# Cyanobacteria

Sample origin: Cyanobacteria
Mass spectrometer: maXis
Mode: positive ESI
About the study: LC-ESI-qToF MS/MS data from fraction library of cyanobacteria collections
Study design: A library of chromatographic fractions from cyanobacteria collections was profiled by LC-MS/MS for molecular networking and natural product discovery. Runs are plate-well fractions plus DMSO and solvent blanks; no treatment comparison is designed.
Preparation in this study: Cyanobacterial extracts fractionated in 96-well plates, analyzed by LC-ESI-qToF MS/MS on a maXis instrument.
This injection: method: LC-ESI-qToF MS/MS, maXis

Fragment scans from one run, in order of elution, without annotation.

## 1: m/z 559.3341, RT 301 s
{95.047, 3}
{100.113, 8}
{120.081, 20}
{220.133, 14}
{221.133, 4}
{375.228, 100}
{376.228, 29}
{377.231, 7}
{395.690, 4}

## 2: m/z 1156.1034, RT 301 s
{321.123, 4}
{353.173, 4}
{375.281, 4}
{387.696, 4}
{394.683, 5}
{396.187, 4}
{397.694, 4}
{399.216, 4}
{402.670, 14}
{403.172, 13}
{403.674, 100}
{404.176, 36}
{404.676, 21}
{405.176, 7}
{405.669, 11}
{406.178, 6}
{406.679, 4}
{407.173, 5}
{660.273, 4}
{707.540, 4}
{752.404, 4}
{774.408, 7}
{774.915, 4}
{775.411, 6}
{778.883, 7}
{779.378, 18}
{779.879, 23}
{780.385, 18}
{780.885, 7}
{781.379, 7}
{781.870, 4}
{782.377, 4}
{783.403, 7}
{783.874, 4}
{791.378, 5}
{816.398, 4}

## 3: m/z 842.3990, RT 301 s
{358.146, 3}
{395.697, 3}
{403.175, 3}
{422.258, 3}
{442.239, 4}
{443.221, 4}
{460.274, 4}
{581.244, 4}
{583.242, 5}
{699.387, 4}
{716.415, 3}
{774.403, 100}
{775.406, 52}
{776.413, 30}
{792.357, 3}
{796.382, 9}
{797.398, 13}
{798.404, 6}
{840.412, 3}

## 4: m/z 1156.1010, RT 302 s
{134.100, 5}
{321.128, 4}
{325.118, 6}
{339.070, 5}
{352.168, 4}
{366.069, 4}
{375.651, 6}
{394.036, 5}
{395.690, 10}
{399.682, 5}
{402.681, 29}
{403.180, 9}
{403.322, 4}
{403.673, 100}
{404.176, 78}
{404.674, 21}
{405.183, 9}
{405.677, 20}
{406.683, 5}
{407.175, 8}
{407.672, 6}
{408.172, 6}
{435.459, 4}
{464.069, 6}
{515.195, 5}
{774.404, 8}
{778.386, 7}
{778.888, 9}
{779.384, 17}
{779.886, 23}
{780.378, 20}
{780.887, 17}
{781.381, 6}
{781.886, 6}
{783.381, 4}
{783.875, 7}

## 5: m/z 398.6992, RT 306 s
{100.109, 3}
{118.064, 4}
{122.101, 3}
{134.096, 28}
{189.091, 3}
{206.106, 3}
{220.076, 3}
{238.086, 4}
{239.113, 3}
{253.101, 3}
{257.085, 3}
{262.118, 3}
{271.119, 3}
{276.251, 3}
{291.123, 3}
{308.166, 4}
{325.074, 3}
{330.137, 6}
{331.185, 6}
{333.904, 4}
{359.239, 4}
{362.139, 9}
{363.143, 6}
{367.176, 7}
{367.677, 8}
{370.388, 4}
{373.196, 4}
{380.142, 6}
{383.206, 3}
{384.201, 5}
{389.695, 3}
{395.688, 98}
{396.190, 100}
{396.691, 39}
{397.192, 6}
{398.695, 4}

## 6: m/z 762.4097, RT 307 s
{132.091, 3}
{147.114, 3}
{152.070, 3}
{219.102, 3}
{226.949, 4}
{245.155, 3}
{261.148, 2}
{297.221, 3}
{341.125, 3}
{342.152, 3}
{353.158, 3}
{387.701, 6}
{388.200, 6}
{390.185, 3}
{395.694, 3}
{396.191, 2}
{404.178, 3}
{426.185, 3}
{427.204, 4}
{444.258, 3}
{449.834, 3}
{468.258, 3}
{469.241, 3}
{497.310, 3}
{550.274, 3}
{551.319, 3}
{594.294, 4}
{626.298, 4}
{659.370, 3}
{689.357, 4}
{690.010, 3}
{705.394, 3}
{706.386, 4}
{707.307, 3}
{718.392, 3}
{762.402, 100}

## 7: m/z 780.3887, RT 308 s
{301.221, 5}
{352.156, 9}
{373.213, 5}
{402.679, 6}
{403.675, 12}
{404.188, 5}
{420.232, 5}
{427.167, 5}
{443.239, 5}
{486.131, 6}
{501.259, 6}
{576.011, 6}
{620.939, 6}
{623.729, 5}
{642.826, 4}
{664.328, 6}
{672.793, 4}
{732.415, 6}
{744.497, 6}
{753.042, 5}
{773.961, 5}
{774.404, 8}
{775.400, 3}
{775.428, 6}
{776.410, 100}
{776.530, 4}
{776.606, 4}
{777.409, 23}
{778.402, 23}
{780.379, 12}

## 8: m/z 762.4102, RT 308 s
{226.946, 2}
{268.096, 2}
{270.994, 2}
{288.150, 2}
{325.233, 2}
{342.150, 2}
{356.161, 4}
{387.689, 2}
{400.255, 1}
{431.237, 3}
{432.240, 2}
{444.250, 2}
{461.244, 2}
{469.966, 2}
{517.237, 2}
{543.278, 1}
{546.186, 2}
{546.290, 3}
{550.269, 3}
{551.267, 2}
{594.299, 2}
{642.292, 2}
{649.890, 2}
{656.345, 2}
{659.388, 3}
{660.378, 2}
{664.872, 1}
{689.133, 2}
{690.383, 2}
{705.379, 2}
{708.390, 2}
{718.370, 2}
{719.374, 2}
{734.408, 2}
{760.396, 2}
{762.404, 100}

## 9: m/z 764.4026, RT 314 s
{134.095, 9}
{181.128, 7}
{276.139, 8}
{286.137, 6}
{297.231, 9}
{302.355, 6}
{304.230, 6}
{356.183, 7}
{369.252, 8}
{385.189, 7}
{395.696, 9}
{396.194, 9}
{431.254, 8}
{550.255, 5}
{607.773, 7}
{626.297, 7}
{627.249, 7}
{629.923, 7}
{640.729, 7}
{642.271, 6}
{646.363, 6}
{664.354, 6}
{675.248, 6}
{689.357, 5}
{690.348, 11}
{694.283, 8}
{701.038, 6}
{710.556, 6}
{713.131, 8}
{724.331, 6}
{734.954, 8}
{760.482, 7}
{761.480, 7}
{762.240, 6}
{762.403, 38}
{764.398, 100}

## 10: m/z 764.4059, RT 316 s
{147.994, 8}
{161.133, 9}
{269.090, 13}
{271.981, 7}
{312.169, 11}
{356.165, 11}
{362.934, 8}
{366.183, 8}
{367.976, 8}
{375.215, 8}
{381.199, 10}
{395.693, 11}
{405.195, 9}
{407.169, 10}
{432.236, 10}
{460.803, 8}
{468.293, 11}
{492.895, 10}
{509.743, 8}
{551.273, 7}
{592.749, 11}
{593.326, 8}
{640.291, 7}
{643.306, 10}
{673.036, 10}
{686.179, 8}
{689.380, 8}
{690.355, 8}
{691.062, 8}
{691.747, 9}
{693.822, 8}
{716.446, 10}
{729.369, 10}
{762.284, 9}
{762.402, 40}
{764.400, 100}

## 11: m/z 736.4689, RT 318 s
{99.084, 8}
{107.048, 8}
{149.130, 12}
{160.124, 9}
{171.118, 17}
{172.121, 8}
{173.133, 15}
{175.149, 11}
{187.149, 15}
{189.125, 8}
{190.078, 9}
{196.096, 7}
{201.167, 12}
{202.057, 8}
{225.160, 9}
{227.179, 12}
{243.208, 10}
{322.204, 11}
{393.333, 8}
{403.291, 9}
{422.317, 10}
{470.327, 11}
{471.337, 10}
{506.367, 8}
{524.373, 100}
{525.377, 40}
{526.382, 10}
{530.346, 10}
{544.782, 10}
{556.399, 31}
{557.405, 10}
{584.394, 25}
{585.402, 12}
{616.415, 11}
{618.429, 8}
{676.436, 9}

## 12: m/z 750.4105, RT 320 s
{107.968, 2}
{126.056, 1}
{139.087, 2}
{162.092, 3}
{182.118, 1}
{190.085, 3}
{225.158, 2}
{245.133, 1}
{253.155, 3}
{253.188, 2}
{267.135, 2}
{276.096, 2}
{282.165, 1}
{287.149, 2}
{293.169, 2}
{295.128, 2}
{319.160, 2}
{339.191, 2}
{362.200, 2}
{383.687, 2}
{403.225, 2}
{417.230, 2}
{489.243, 3}
{500.278, 2}
{501.276, 2}
{511.061, 2}
{564.276, 3}
{565.282, 2}
{607.773, 2}
{610.319, 2}
{676.380, 2}
{695.443, 2}
{707.382, 2}
{723.422, 2}
{734.248, 2}
{750.404, 100}
